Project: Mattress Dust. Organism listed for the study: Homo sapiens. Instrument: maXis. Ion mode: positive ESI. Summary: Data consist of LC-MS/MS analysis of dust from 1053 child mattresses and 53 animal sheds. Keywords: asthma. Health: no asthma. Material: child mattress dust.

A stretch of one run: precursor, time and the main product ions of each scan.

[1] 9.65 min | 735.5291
144.0764 : 100

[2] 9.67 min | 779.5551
779.5443 : 100

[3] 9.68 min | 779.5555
779.5480 : 100

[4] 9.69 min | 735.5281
133.0889 : 2 / 735.5199 : 100

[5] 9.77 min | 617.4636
617.4587 : 100

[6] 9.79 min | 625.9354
133.0861 : 18 / 144.0731 : 8 / 177.1133 : 22 / 188.0996 : 14 / 221.1342 : 8 / 283.2625 : 100 / 284.2701 : 9 / 333.1902 : 11 / 559.4129 : 13

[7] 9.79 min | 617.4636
615.4476 : 8 / 617.4564 : 100

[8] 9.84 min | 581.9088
133.0849 : 17 / 134.0840 : 10 / 144.0755 : 21 / 166.0925 : 16 / 177.1118 : 22 / 188.1002 : 16 / 199.1321 : 100 / 200.1342 : 10 / 283.2617 : 79 / 284.2651 : 15 / 311.2961 : 91 / 312.2965 : 16 / 333.1949 : 23

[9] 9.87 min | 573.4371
573.4339 : 100

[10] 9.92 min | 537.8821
133.0855 : 100 / 144.0753 : 75 / 166.0873 : 63 / 283.2632 : 53 / 289.1609 : 61 / 334.1971 : 49 / 377.2117 : 57

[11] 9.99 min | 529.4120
529.4066 : 100

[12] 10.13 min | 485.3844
483.3603 : 4 / 485.3786 : 100

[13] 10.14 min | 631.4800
631.3420 : 4 / 631.4718 : 100

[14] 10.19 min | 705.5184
705.5103 : 100

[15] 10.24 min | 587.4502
583.8676 : 5 / 587.4463 : 100

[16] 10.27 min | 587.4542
587.4473 : 100

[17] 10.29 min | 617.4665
597.3742 : 2 / 617.4609 : 100

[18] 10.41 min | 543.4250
540.4022 : 5 / 543.4211 : 100

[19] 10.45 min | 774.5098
133.0865 : 100 / 144.0784 : 90 / 166.0854 : 93 / 177.1122 : 60 / 232.1293 : 52 / 419.2306 : 56

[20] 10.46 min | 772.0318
133.0846 : 62 / 144.0742 : 83 / 166.0893 : 54 / 177.1115 : 100 / 188.0995 : 35 / 333.1905 : 38 / 377.2036 : 37 / 643.4738 : 33

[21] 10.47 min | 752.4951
133.0861 : 4 / 144.0770 : 6 / 166.0893 : 7 / 177.1110 : 3 / 188.1026 : 3 / 276.1519 : 3 / 752.4872 : 100

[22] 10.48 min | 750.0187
133.0838 : 100 / 144.0784 : 69 / 166.0881 : 40 / 177.1101 : 59 / 188.1017 : 59 / 265.1606 : 40 / 333.1911 : 67 / 377.2144 : 31 / 421.2441 : 73

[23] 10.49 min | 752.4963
133.0828 : 4 / 166.0914 : 5 / 177.1136 : 5 / 188.1031 : 6 / 752.4875 : 100

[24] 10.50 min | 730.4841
133.0837 : 6 / 144.0765 : 7 / 166.0886 : 5 / 177.1137 : 6 / 188.1014 : 5 / 221.1395 : 4 / 333.1814 : 4 / 377.2108 : 5 / 730.4738 : 100

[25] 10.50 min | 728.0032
122.0627 : 30 / 133.0851 : 94 / 144.0737 : 65 / 166.0876 : 50 / 177.1120 : 100 / 188.1009 : 54 / 221.1421 : 28 / 232.1285 : 26 / 265.1640 : 29 / 333.1898 : 27 / 377.2157 : 52 / 378.2118 : 38 / 421.2423 : 26 / 485.3421 : 25 / 499.3602 : 30

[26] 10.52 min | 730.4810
133.0845 : 4 / 144.0750 : 4 / 166.0892 : 6 / 177.1093 : 6 / 188.1066 : 3 / 210.1181 : 3 / 377.2177 : 3 / 727.9832 : 3 / 730.4762 : 100

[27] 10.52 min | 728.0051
133.0841 : 81 / 144.0753 : 63 / 166.0857 : 76 / 177.1126 : 100 / 188.1016 : 80 / 210.1118 : 98 / 265.1583 : 34 / 314.2442 : 52 / 333.1905 : 55 / 377.2179 : 65 / 421.2355 : 56 / 427.3015 : 35

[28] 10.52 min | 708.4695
144.0781 : 5 / 166.0893 : 5 / 177.1098 : 3 / 377.2157 : 3 / 708.4631 : 100

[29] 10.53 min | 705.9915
133.0856 : 100 / 134.0874 : 19 / 144.0758 : 48 / 166.0877 : 36 / 177.1106 : 79 / 188.1025 : 50 / 210.1154 : 27 / 221.1381 : 44 / 333.1895 : 32 / 377.2129 : 32 / 421.2423 : 19

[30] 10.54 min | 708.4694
133.0858 : 4 / 144.0759 : 6 / 166.0875 : 3 / 177.1121 : 3 / 188.1033 : 6 / 221.1372 : 3 / 265.1625 : 2 / 289.1613 : 1 / 377.2138 : 2 / 499.3558 : 2 / 708.4645 : 100
